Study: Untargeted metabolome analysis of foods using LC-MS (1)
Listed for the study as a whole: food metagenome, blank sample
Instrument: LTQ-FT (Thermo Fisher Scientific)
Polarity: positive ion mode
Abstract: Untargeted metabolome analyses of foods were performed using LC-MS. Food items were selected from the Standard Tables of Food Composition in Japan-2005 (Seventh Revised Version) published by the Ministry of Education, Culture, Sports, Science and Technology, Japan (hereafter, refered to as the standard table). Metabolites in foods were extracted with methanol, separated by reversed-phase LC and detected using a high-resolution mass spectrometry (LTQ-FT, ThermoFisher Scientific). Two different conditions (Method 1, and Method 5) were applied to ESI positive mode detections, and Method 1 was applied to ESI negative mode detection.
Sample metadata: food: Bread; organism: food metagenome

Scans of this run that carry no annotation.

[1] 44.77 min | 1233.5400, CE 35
686.5285	53
879.3497	59
961.5291	64
972.5878	45
982.4846	72
1071.7590	82
1103.4730	67
1182.6542	83
1204.3311	100
1216.6567	69

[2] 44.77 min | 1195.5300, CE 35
943.2292	100
1002.0365	42
1049.5042	38
1115.6168	48
1124.8861	63
1159.4854	48
1161.0979	47
1162.1484	44
1170.3667	85
1180.9762	56

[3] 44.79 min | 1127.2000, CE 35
826.7284	45
925.8722	41
978.0002	50
1014.1842	41
1030.4436	47
1068.0850	68
1072.8257	80
1096.5948	100
1098.6040	52
1109.0074	59

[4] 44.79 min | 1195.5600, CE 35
828.6515	24
967.4513	26
1035.1646	38
1054.8060	22
1081.5568	100
1111.0214	25
1164.3025	38
1175.0078	29
1176.8722	44
1177.9924	25

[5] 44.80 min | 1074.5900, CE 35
653.5275	46
654.3807	28
843.3986	37
864.2515	26
870.3020	100
1001.8674	48
1032.7502	42
1033.7117	34
1052.5820	23
1055.7913	40

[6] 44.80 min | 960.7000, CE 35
725.9658	39
879.2416	44
894.7510	45
899.1780	37
926.9793	49
933.8422	45
936.6415	39
941.8933	100
944.1612	42
948.6345	36

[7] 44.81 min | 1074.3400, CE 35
635.3419	36
653.3313	81
798.2753	33
843.1571	50
864.1984	76
869.7947	70
933.5382	41
934.5421	43
995.4818	33
1032.6323	100

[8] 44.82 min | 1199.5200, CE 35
937.2378	48
1034.3579	32
1050.7670	45
1055.0012	40
1098.0164	60
1098.7185	42
1135.9285	43
1172.3003	40
1173.1632	91
1181.3795	100

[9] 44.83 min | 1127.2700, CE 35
828.6924	23
830.8734	29
930.7306	21
971.7771	47
1045.2759	38
1053.2629	45
1057.3711	23
1087.4092	100
1109.0920	59
1110.6765	41

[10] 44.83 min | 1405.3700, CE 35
623.5336	48
873.6195	39
951.6178	43
1009.8601	44
1127.9976	31
1180.5762	27
1309.9958	32
1366.6870	100
1374.9923	63
1387.7151	31

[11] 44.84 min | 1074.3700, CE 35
509.4125	52
667.5295	70
719.4354	69
945.7302	38
953.5649	34
962.9460	78
990.7205	65
1035.2051	95
1056.6432	48
1058.2584	100

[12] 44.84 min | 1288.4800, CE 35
572.5681	27
935.2053	23
1074.6034	33
1076.3029	52
1175.0641	44
1205.8032	22
1212.6243	32
1265.4479	98
1271.1305	34
1274.8315	100

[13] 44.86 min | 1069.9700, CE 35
695.6639	25
716.4736	24
799.8804	24
818.4829	35
844.1797	23
963.0895	34
978.7684	26
1012.2305	100
1024.2400	41
1051.6606	26

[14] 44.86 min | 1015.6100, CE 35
594.4318	41
822.5892	50
883.6475	51
892.6685	38
901.2883	41
933.1526	100
950.4412	51
971.2052	38
972.8823	72
998.7898	39

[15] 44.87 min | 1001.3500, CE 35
609.4956	35
665.5920	32
741.5742	28
742.3680	19
776.4648	40
853.6042	35
856.5292	77
873.1821	100
888.8058	23
958.7119	19

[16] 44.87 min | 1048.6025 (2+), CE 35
1017.4258	42
1414.6382	40
1827.3230	59
1890.2655	43
1932.3508	40
1939.9177	81
1964.8466	100
1972.1746	46
1994.4164	58
1996.7659	53

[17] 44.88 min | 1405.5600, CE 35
834.3367	42
850.4163	100
951.6168	57
1135.6085	43
1145.5725	56
1161.7988	38
1215.2616	92
1273.6465	63
1375.5848	51
1376.7477	39

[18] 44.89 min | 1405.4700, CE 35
698.7124	27
927.5085	50
937.4764	37
1303.6667	75
1316.7742	24
1334.8962	73
1345.2982	34
1386.7993	39
1388.0586	64
1388.7554	100

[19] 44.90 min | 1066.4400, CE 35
462.4629	41
709.6595	35
713.1028	48
927.0663	51
1009.4603	34
1035.1431	100
1044.2466	32
1045.0811	49
1048.7230	64
1051.3003	57

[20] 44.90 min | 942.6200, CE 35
735.1702	48
851.0286	43
870.4340	40
905.1254	46
906.3300	49
921.2041	81
923.8579	63
924.5613	54
925.9014	100
931.4824	71

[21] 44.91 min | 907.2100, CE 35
708.4052	36
866.5464	34
874.0484	44
875.5547	26
879.5246	21
888.4839	37
889.1222	100
890.1154	32
894.8035	36
895.8297	24

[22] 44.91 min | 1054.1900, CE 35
509.6721	29
577.3923	16
687.6479	24
868.3875	29
914.7185	19
983.2146	56
993.6091	28
997.8408	28
1022.4766	100
1035.7188	46

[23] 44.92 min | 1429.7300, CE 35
438.0270	23
716.2439	48
924.6605	31
1001.7281	28
1195.5801	35
1299.5724	37
1314.8359	100
1375.9797	61
1393.5378	67
1400.4988	33

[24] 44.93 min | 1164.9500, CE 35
808.6492	38
979.1150	30
1022.6835	41
1033.1715	38
1060.6552	59
1125.4199	35
1127.4753	100
1136.9080	33
1137.5565	35
1146.6731	59

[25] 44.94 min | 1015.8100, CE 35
834.7096	31
912.2448	34
928.1414	29
960.9150	44
969.2285	56
975.5518	35
986.6685	35
997.5419	34
998.6436	36
1001.1521	100

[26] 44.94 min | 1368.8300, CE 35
601.4274	26
860.5834	19
1168.4880	100
1196.7178	16
1226.7562	33
1293.9390	25
1298.3706	24
1306.7863	26
1322.9325	35
1347.3025	91

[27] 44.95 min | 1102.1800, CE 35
886.6379	57
936.0859	78
953.4226	49
1002.9102	52
1068.7827	89
1077.2234	51
1081.1345	45
1082.2299	59
1084.5000	100
1085.6924	46

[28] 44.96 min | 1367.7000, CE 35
605.0227	17
795.4372	30
933.3453	40
1101.4287	41
1190.4159	100
1317.6279	37
1340.3439	63
1345.6185	75
1347.2378	51
1349.3652	27

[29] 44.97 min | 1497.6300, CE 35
520.5311	100
617.5353	86
731.4523	35
924.7339	41
995.1340	75
1031.7626	26
1135.3818	33
1233.2883	66
1479.4386	79
1483.5209	78

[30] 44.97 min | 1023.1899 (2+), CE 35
1005.0803	20
1857.6166	11
1889.8451	16
1969.6954	11
1983.0182	11
1985.7448	23
1992.9397	100
1996.1096	18
1997.3683	11
1999.8513	16

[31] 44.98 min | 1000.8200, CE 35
839.0858	40
853.5078	47
875.7959	100
934.9480	35
970.4399	60
971.7345	39
973.8389	74
978.8273	46
980.9106	36
984.9529	81

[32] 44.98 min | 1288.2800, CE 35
448.4258	21
678.7075	8
1027.2458	27
1043.1379	6
1106.0920	100
1126.0487	9
1180.8075	29
1229.7113	25
1254.6892	18

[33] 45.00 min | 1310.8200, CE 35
994.9537	18
1127.6619	18
1144.1490	29
1148.5767	19
1164.4393	35
1165.5585	44
1223.0773	31
1266.4896	25
1292.3619	33
1295.9949	100

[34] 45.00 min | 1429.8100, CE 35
606.2572	21
627.7523	89
1024.4163	100
1034.8976	39
1069.1245	14
1074.3093	31
1262.4583	57
1305.3485	85
1370.1375	67
1411.8123	75

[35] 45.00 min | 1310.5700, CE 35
809.9330	80
839.1733	100
889.4354	34
910.7943	26
950.6051	19
952.1017	27
1015.8514	39
1173.8018	81
1265.7102	30
1292.9646	18

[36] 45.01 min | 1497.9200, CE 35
603.5571	100
1027.2104	26
1088.9464	63
1272.6187	11
1370.1147	6
1453.4828	52
1463.2244	10
1467.8126	42
1480.6693	16
1483.6964	6

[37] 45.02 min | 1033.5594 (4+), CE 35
1884.8087	19
1906.3195	38
1914.1575	43
1918.5940	19
1955.5988	20
1969.8782	56
1986.0128	100
1987.7140	19
1994.7875	13
1999.7352	18

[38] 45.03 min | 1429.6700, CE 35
676.2634	15
838.7861	48
902.2906	12
988.3969	9
1102.6494	38
1172.7717	13
1316.7495	23
1371.1267	100
1395.5667	24
1412.2795	11

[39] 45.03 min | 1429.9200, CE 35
643.8654	19
865.6659	45
1167.1072	100
1255.2479	14
1316.4558	24
1370.6025	65
1374.4547	68
1394.7351	30
1411.4254	40
1412.9781	44

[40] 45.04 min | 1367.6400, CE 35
386.1423	28
440.3636	74
743.4791	29
952.5647	24
1125.0742	28
1129.5177	100
1202.7080	25
1294.6019	52
1312.3888	46
1320.9061	34

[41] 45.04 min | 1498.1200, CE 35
505.1106	10
1071.7795	10
1175.8750	6
1345.8016	61
1413.0798	30
1424.4034	35
1448.2130	10
1461.8073	4
1477.0983	100
1480.7642	9

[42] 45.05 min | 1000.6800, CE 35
655.3502	18
847.0059	27
875.3816	49
943.0009	55
971.3401	62
973.4319	42
982.4686	34
985.2312	100
987.1406	39
989.1265	43

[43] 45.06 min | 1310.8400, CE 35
710.5130	48
745.9961	18
790.6227	100
887.7048	74
918.1266	28
944.3051	96
1112.1506	59
1173.4116	74
1195.6726	97
1282.2543	41

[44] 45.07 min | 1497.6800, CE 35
986.7504	30
1135.1917	72
1173.7051	51
1174.4446	20
1206.1948	100
1239.8235	18
1297.8933	52
1474.8964	66
1478.0222	44
1480.8087	62

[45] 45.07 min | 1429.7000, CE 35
811.8541	58
1010.7627	24
1182.1489	40
1193.5068	78
1310.7885	22
1330.4761	27
1351.1975	22
1374.2885	31
1407.0948	91
1410.7826	100

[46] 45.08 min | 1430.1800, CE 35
944.8785	27
1194.1488	52
1272.7197	10
1310.4197	46
1385.9557	38
1399.6206	100
1412.7938	22

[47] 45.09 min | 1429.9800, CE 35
546.4628	32
833.7476	52
875.5204	14
992.5220	16
1256.3093	31
1315.7963	16
1364.6265	37
1398.8840	30
1411.8104	100

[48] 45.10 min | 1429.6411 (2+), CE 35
1920.1589	67
1931.8781	31
1949.3229	12
1971.0247	17
1972.1808	57
1978.7878	53
1985.4987	88
1992.6210	15
1993.8967	25
1997.3683	100

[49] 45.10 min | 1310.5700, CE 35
394.6447	30
412.1562	44
971.8710	100
1112.2483	22

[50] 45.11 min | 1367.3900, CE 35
562.6902	26
594.4829	78
714.3539	22
866.9475	67
959.7571	53
1142.4639	22
1152.1138	100
1156.1925	33
1336.4556	39
1349.8650	69

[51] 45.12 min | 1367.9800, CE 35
697.6019	45
735.3936	43
948.9597	69
1084.9863	100
1279.8125	94
1282.7104	85
1301.6138	72
1323.7649	72
1331.3831	83
1345.1262	77

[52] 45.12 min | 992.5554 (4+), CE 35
653.3085	16
762.2878	14
1106.2275	100
1142.5066	46
1143.2643	19
1905.0245	28
1922.6365	34
1951.8356	10
1995.8356	20
1998.0065	26

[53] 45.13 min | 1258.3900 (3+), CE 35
1840.0989	8
1943.0336	57
1960.4065	17
1975.6384	9
1980.5424	40
1988.5751	23
1992.1595	10
1994.9613	18
1998.4757	6
1999.8451	100

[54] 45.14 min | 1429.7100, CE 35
687.6506	84
943.7312	51
1106.7273	100
1287.4141	49
1329.4354	65
1395.8562	71

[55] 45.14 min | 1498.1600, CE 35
605.6465	33
1036.0758	93
1350.9363	18
1374.5853	27
1471.8036	100

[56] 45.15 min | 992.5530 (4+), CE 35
653.3826	6
761.7130	4
1105.7737	45
1142.3054	17
1905.3009	8
1938.8832	14
1974.3333	9
1977.5917	10
1980.8365	100
1999.1019	5

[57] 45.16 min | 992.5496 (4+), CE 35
1903.1984	41
1937.8596	41
1946.8269	22
1950.3978	28
1966.5208	100
1968.0394	42
1971.9426	43
1973.6824	21
1993.9115	29
1995.5237	29

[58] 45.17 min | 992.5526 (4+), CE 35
1105.9058	84
1142.5123	33
1891.7582	100
1936.3225	64
1946.3307	96
1948.7384	34
1968.5945	69
1979.9908	66
1987.7195	29
1997.4978	35

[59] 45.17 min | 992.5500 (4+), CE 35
635.3924	5
653.4442	12
762.1348	18
843.0310	7
893.5735	7
938.2858	5
1032.6106	7
1105.9985	100
1142.4152	46
1143.3138	10

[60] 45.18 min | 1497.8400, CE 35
523.9752	24
1060.6315	31
1069.5994	26
1223.4039	24
1237.7275	71
1430.5728	11
1479.8190	100
1480.8887	7
